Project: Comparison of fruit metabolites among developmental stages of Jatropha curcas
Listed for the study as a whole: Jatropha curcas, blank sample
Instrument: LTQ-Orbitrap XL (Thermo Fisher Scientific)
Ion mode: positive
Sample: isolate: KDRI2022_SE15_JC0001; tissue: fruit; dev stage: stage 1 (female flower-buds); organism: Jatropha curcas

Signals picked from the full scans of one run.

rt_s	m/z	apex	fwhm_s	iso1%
968	145.086	1.7e5	11	-
968	348.176	1.7e5	11	14
968	664.171	1.5e5	8	-
968	318.166	1.5e5	10	-
968	485.092	1.5e5	10	-
968	503.122	1.1e5	10	-
970	247.129	2.0e5	10	9
970	315.071	1.7e5	11	-
970	280.129	1.5e5	10	-
972	284.206	7.9e5	8	12
972	261.131	2.7e5	8	-
972	281.099	1.5e5	9	-
972	270.191	1.3e5	8	-
972	445.265	1.2e5	8	-
972	277.104	1.2e5	9	-
972	482.129	1.1e5	8	-
972	302.207	1.0e5	8	-
972	370.170	8.8e4	8	-
972	332.181	8.0e4	9	-
974	899.202	3.0e5	9	47
974	392.148	1.6e5	9	-
974	599.196	9.4e4	8	-
978	231.170	4.4e5	9	16
978	773.213	1.4e5	9	39
978	139.039	1.4e5	9	-
978	377.045	1.2e5	8	-
980	512.750	2.8e5	9	48
980	595.213	2.7e5	10	27
980	337.150	8.6e4	10	-
982	772.186	1.1e5	10	38
982	816.219	8.8e4	17	33
982	1029.265	8.7e4	13	64
984	741.202	3.3e5	10	30
984	646.197	1.3e5	12	-
984	122.096	1.2e5	10	-
984	540.171	1.1e5	8	-
986	629.171	5.7e5	12	33
986	253.118	4.8e5	10	14
986	611.160	4.1e5	12	34
986	474.173	3.6e5	8	19
986	449.107	1.8e5	12	20
986	166.035	1.1e5	751	-
988	373.113	4.8e5	13	17
988	323.039	1.1e5	13	-
988	887.260	9.2e4	10	35
990	628.186	2.8e5	10	27
990	361.112	2.3e5	10	-
990	1213.266	2.3e5	10	71
990	199.060	1.9e5	10	-
990	485.092	1.8e5	12	21
990	383.094	1.2e5	10	-
990	431.076	1.1e5	8	-
990	385.070	9.7e4	10	-
990	323.170	9.6e4	8	-
990	220.547	9.5e4	10	-
990	465.102	9.2e4	10	-
990	274.176	9.2e4	13	-
990	318.166	8.4e4	13	-
991	596.154	5.3e5	10	24
991	346.131	4.7e5	10	17
991	231.170	4.1e5	9	-
991	177.034	3.7e5	22	-
991	280.129	2.8e5	9	13
991	304.186	2.2e5	8	-
991	130.008	1.9e5	160	-
991	805.109	1.4e5	20	-
991	146.117	8.9e4	8	-
991	286.128	8.9e4	9	-
993	599.160	1.6e5	9	-
993	192.581	1.3e5	6	-
993	290.171	1.3e5	9	-
993	256.039	1.1e5	9	-
993	186.076	9.8e4	11	-
993	332.181	8.9e4	9	-
995	453.139	3.7e5	7	20
995	595.144	2.6e5	11	-
995	376.171	2.3e5	9	-
995	360.705	9.5e4	13	41
997	178.123	6.6e5	11	11
997	283.081	2.4e5	9	-
997	301.091	1.3e5	9	-
997	899.203	1.2e5	9	37
997	208.055	9.7e4	14	-
999	294.145	2.4e5	9	-
999	246.097	1.3e5	7	-
1001	190.050	7.5e5	11	11
1001	415.113	4.3e5	7	23
1001	439.071	3.5e5	7	21
1001	278.024	3.3e5	11	13
1001	162.055	2.4e5	11	10
1001	646.124	2.3e5	7	-
1001	338.081	2.3e5	11	16
1001	230.042	2.1e5	11	11
1001	164.534	1.7e5	12	14
1001	319.050	1.6e5	11	-
1001	296.034	1.6e5	11	14
1001	1008.131	1.5e5	11	41
1001	485.077	1.3e5	7	-
1001	227.034	1.1e5	9	27
1001	246.016	1.0e5	11	-
